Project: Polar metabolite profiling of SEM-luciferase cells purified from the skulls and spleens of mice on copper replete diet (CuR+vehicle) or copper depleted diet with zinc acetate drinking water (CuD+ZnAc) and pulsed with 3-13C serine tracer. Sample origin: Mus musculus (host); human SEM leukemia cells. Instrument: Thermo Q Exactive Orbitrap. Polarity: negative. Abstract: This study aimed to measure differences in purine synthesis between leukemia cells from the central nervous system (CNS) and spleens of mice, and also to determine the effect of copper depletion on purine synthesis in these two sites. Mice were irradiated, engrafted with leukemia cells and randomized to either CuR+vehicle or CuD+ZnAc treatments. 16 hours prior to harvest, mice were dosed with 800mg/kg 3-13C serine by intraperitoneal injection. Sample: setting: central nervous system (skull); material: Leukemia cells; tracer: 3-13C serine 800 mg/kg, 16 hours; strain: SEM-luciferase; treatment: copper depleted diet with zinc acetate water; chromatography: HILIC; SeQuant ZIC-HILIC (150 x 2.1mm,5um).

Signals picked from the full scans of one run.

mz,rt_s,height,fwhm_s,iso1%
456.941,161,4.0e5,11,-
179.058,161,3.1e5,10,-
199.961,161,2.8e5,11,-
165.993,162,4.2e6,41,-
195.004,162,3.2e6,45,-
202.109,162,1.6e6,22,-
449.971,162,1.2e6,26,-
118.030,162,6.2e5,16,-
130.018,162,5.9e5,31,-
200.003,162,5.7e5,20,-
173.018,163,5.3e5,37,-
177.997,163,5.2e5,17,-
174.998,163,5.1e5,33,-
244.947,163,4.7e5,14,-
442.934,164,1.1e6,22,-
122.025,164,6.0e5,42,-
219.969,164,4.3e5,32,-
170.010,164,3.5e5,13,-
117.056,165,2.5e6,17,-
179.001,165,1.5e6,7,-
135.003,165,9.0e5,41,-
480.893,165,7.0e5,10,-
151.998,165,6.8e5,34,-
151.964,166,3.3e6,21,-
139.990,166,2.4e6,8,-
140.982,166,1.9e6,8,-
179.992,166,1.7e6,52,-
183.067,166,1.3e6,10,-
91.030,166,3.9e5,57,-
155.963,167,1.5e6,7,-
96.999,167,1.4e6,40,-
287.998,167,1.4e6,16,-
490.098,167,7.4e5,6,-
187.965,167,5.3e5,10,-
196.007,167,5.0e5,30,-
120.009,169,2.1e6,50,-
180.996,169,1.1e6,39,-
448.921,170,2.6e6,13,-
85.004,170,1.3e6,7,-
216.934,170,9.2e5,19,-
